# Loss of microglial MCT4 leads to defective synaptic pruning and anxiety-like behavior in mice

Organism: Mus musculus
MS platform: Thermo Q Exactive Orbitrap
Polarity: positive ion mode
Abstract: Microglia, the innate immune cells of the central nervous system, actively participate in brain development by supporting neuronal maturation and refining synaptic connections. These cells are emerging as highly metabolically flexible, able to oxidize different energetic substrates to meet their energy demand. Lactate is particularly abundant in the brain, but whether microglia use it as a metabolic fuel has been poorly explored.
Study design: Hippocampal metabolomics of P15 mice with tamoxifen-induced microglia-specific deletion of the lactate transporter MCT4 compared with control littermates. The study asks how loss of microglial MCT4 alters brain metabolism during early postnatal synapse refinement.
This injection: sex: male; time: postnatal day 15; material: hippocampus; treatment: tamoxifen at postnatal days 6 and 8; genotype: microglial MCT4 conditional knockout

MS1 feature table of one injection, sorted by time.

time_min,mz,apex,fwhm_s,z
2.17,281.248,6.3e3,4,-
2.17,299.258,6.2e3,2,-
2.18,244.227,2.8e4,2,-
2.19,74.071,3.5e4,3,-
2.19,186.186,3.0e3,4,-
2.20,255.232,4.0e3,2,-
2.21,281.190,1.1e4,3,-
2.21,88.112,4.2e3,6,-
2.22,280.264,8.8e4,2,1
2.22,84.058,1.4e4,4,-
2.22,263.238,5.5e3,3,-
2.22,172.133,2.9e3,3,-
2.22,320.257,2.8e3,3,-
2.23,295.227,6.0e3,4,-
2.23,90.507,2.7e3,11,-
2.24,101.071,3.2e5,7,-
2.24,146.981,2.4e5,6,-
2.24,267.173,2.5e4,3,-
2.24,69.045,1.7e4,7,-
2.24,103.955,1.6e4,5,-
2.24,90.977,1.4e4,5,-
2.24,81.729,2.6e3,8,-
2.24,163.076,7.9e4,2,-
2.24,365.137,4.5e4,2,-
2.24,84.508,3.9e4,5,-
2.24,343.155,3.6e4,2,-
2.24,381.110,1.5e4,2,-
2.24,360.181,1.4e4,2,-
2.24,118.065,9.2e3,2,-
2.24,385.347,7.3e3,3,1
2.24,87.399,5.0e3,5,-
2.24,89.729,4.5e3,4,-
2.24,144.976,4.0e3,12,-
2.24,666.604,3.7e3,16,-
2.24,90.177,3.3e3,3,-
2.24,330.228,2.8e3,5,-
2.24,111.522,2.3e3,11,-
2.25,296.259,7.5e4,3,1
2.25,483.328,6.7e3,16,-
2.25,318.241,5.9e3,3,-
2.25,279.232,4.3e3,4,-
2.25,334.215,2.6e3,3,-
2.25,602.273,2.4e3,6,-
2.26,557.095,3.6e4,6,-
2.26,354.319,4.7e3,4,-
2.27,84.057,1.4e4,3,-
2.27,81.729,2.4e3,5,-
2.27,885.547,2.4e3,5,-
2.28,482.324,2.7e4,16,-
2.28,90.177,3.4e3,2,-
2.29,226.217,3.0e4,2,-
2.29,558.096,1.9e4,6,-
2.29,536.166,1.7e4,5,1
2.29,559.093,1.5e4,6,1
2.29,541.121,3.8e3,6,-
2.30,104.107,6.5e4,3,-
2.30,519.139,3.1e3,7,-
2.30,209.013,2.5e3,5,-
2.30,179.093,5.0e3,7,-
2.30,590.401,4.0e3,2,-
2.31,146.981,3.5e5,7,-
2.31,130.534,3.1e4,4,-
2.31,321.316,1.2e4,3,1
2.31,375.215,5.2e3,4,-
2.31,265.159,4.8e3,5,-
2.31,144.988,4.6e3,3,-
2.31,155.155,4.3e3,10,-
2.31,84.584,4.1e3,2,-
2.31,312.326,4.0e3,2,-
2.31,163.991,3.9e3,10,-
2.31,282.279,3.5e3,3,-
2.32,74.071,7.5e4,2,-
2.32,69.045,1.9e4,3,-
2.32,89.507,1.6e4,4,-
2.32,360.326,3.3e3,3,-
2.33,502.348,1.1e4,2,-
2.34,84.057,1.3e4,4,-
2.34,448.342,9.0e3,9,-
2.34,643.588,3.1e3,21,-
2.35,372.348,2.9e3,9,-
2.35,522.356,2.0e4,15,1
2.35,738.508,1.2e4,15,1
2.35,89.507,1.2e4,3,-
2.35,283.263,1.0e4,4,1
2.35,299.258,6.7e3,3,-
2.35,81.729,2.7e3,4,-
2.35,415.763,2.4e3,8,-
2.35,538.520,2.4e3,9,-
2.35,435.741,2.4e3,10,-
2.36,124.087,9.3e4,11,1
2.36,74.071,7.9e4,6,-
2.36,84.508,4.8e4,5,-
2.36,298.274,4.1e4,2,-
2.36,130.534,3.8e4,15,-
2.36,272.258,3.1e4,2,-
2.36,280.264,3.1e4,2,-
2.36,722.506,1.7e4,2,-
2.36,678.479,1.6e4,3,1
2.36,305.269,8.5e3,3,-
2.36,322.295,7.1e3,2,-
2.36,87.399,5.3e3,7,-
2.36,90.177,4.2e3,6,-
2.36,89.729,4.0e3,4,-
2.36,661.452,3.9e3,2,-
2.37,74.071,3.0e4,5,-
2.37,421.266,2.9e3,5,-
2.38,103.955,2.5e4,10,-
2.38,590.426,1.4e4,3,1
2.38,634.453,1.3e4,3,1
2.38,170.118,1.1e4,4,-
2.38,105.954,1.1e4,18,-
2.38,278.248,7.9e3,4,-
2.38,359.241,5.4e3,15,-
2.38,573.400,4.3e3,2,-
2.38,617.427,4.0e3,2,-
2.39,104.107,6.9e4,6,-
2.39,546.401,1.3e4,2,-
2.39,529.374,4.5e3,2,-
2.39,342.337,3.9e3,3,-
2.39,840.553,2.9e3,11,-
2.40,327.272,1.2e4,7,-
2.40,458.348,1.1e4,2,-
2.40,502.374,8.9e3,2,-
2.40,118.086,8.8e3,4,-
2.40,818.562,6.0e3,13,-
2.40,156.042,4.8e3,4,-
2.40,728.604,4.7e3,8,-
2.40,507.330,3.3e3,2,-
2.40,650.440,2.8e3,9,-
2.40,133.530,2.7e3,11,-
2.40,478.836,2.7e3,9,-
2.40,394.875,2.6e3,11,-
2.40,825.561,2.4e3,5,-
2.41,146.981,2.6e5,2,-
2.41,172.133,4.2e4,2,-
2.41,84.057,1.8e4,4,-
2.41,188.128,1.4e4,3,-
2.41,89.507,1.3e4,6,-
2.41,173.079,8.0e3,6,-
2.41,109.101,7.2e3,3,-
2.41,414.322,6.4e3,2,-
2.41,144.977,5.6e3,9,-
2.41,142.123,5.5e3,4,-
2.41,441.322,5.5e3,2,-
2.41,125.096,5.0e3,2,-
2.41,89.729,3.8e3,3,-
2.41,302.306,3.7e3,11,-
2.41,864.648,2.7e3,10,-
2.41,345.283,2.5e3,6,-
2.41,836.546,2.3e3,6,-
2.41,132.033,2.3e3,27,-
2.41,101.071,5.0e5,10,-
2.41,170.097,2.5e5,8,-
2.41,105.042,2.3e5,3,1
2.41,111.020,2.0e4,17,-
2.41,742.538,4.9e3,10,-
2.41,94.065,4.5e3,3,-
2.41,762.509,3.0e3,4,-
2.41,81.729,2.9e3,7,-
2.41,130.050,2.6e3,15,-
2.41,276.872,2.5e3,11,-
2.41,754.568,2.3e3,8,-
2.41,342.861,2.3e3,15,-
2.42,84.508,5.3e4,6,-
2.42,816.555,4.0e4,9,1
2.42,84.619,2.4e4,9,-
2.42,76.039,2.3e4,14,-
2.42,86.097,2.1e4,6,-
2.42,74.097,2.0e4,21,-
2.42,84.506,1.2e4,2,-
2.42,176.056,7.5e3,33,-
2.42,678.508,6.6e3,7,1
2.42,87.399,6.0e3,7,-
2.42,84.731,5.2e3,14,-
2.42,144.978,5.1e3,6,-
2.42,760.528,4.8e3,10,-
2.42,90.177,4.6e3,4,-
2.42,206.886,4.2e3,3,-
2.42,148.061,3.9e3,13,-
2.42,760.493,2.8e3,5,-
2.43,123.049,2.8e3,5,-
2.43,91.006,2.6e3,8,-
2.43,719.578,2.6e3,4,-
2.44,526.293,9.4e4,3,1
2.44,81.617,6.9e3,11,-
2.44,838.537,4.7e3,6,-
2.44,87.510,2.8e3,9,-
2.44,815.635,2.7e3,7,-
2.45,548.276,3.1e3,3,-
2.45,101.074,3.1e3,11,-
2.45,84.066,2.9e3,7,-
2.46,144.982,5.9e5,7,-
2.46,105.042,2.9e5,2,1
2.46,146.981,2.6e5,6,-
2.46,74.071,9.7e4,2,-
2.46,114.066,6.1e4,4,-
2.46,122.925,3.8e4,2,-
2.46,79.990,3.6e4,2,-
2.46,90.977,2.3e4,2,-
2.46,84.057,1.8e4,4,-
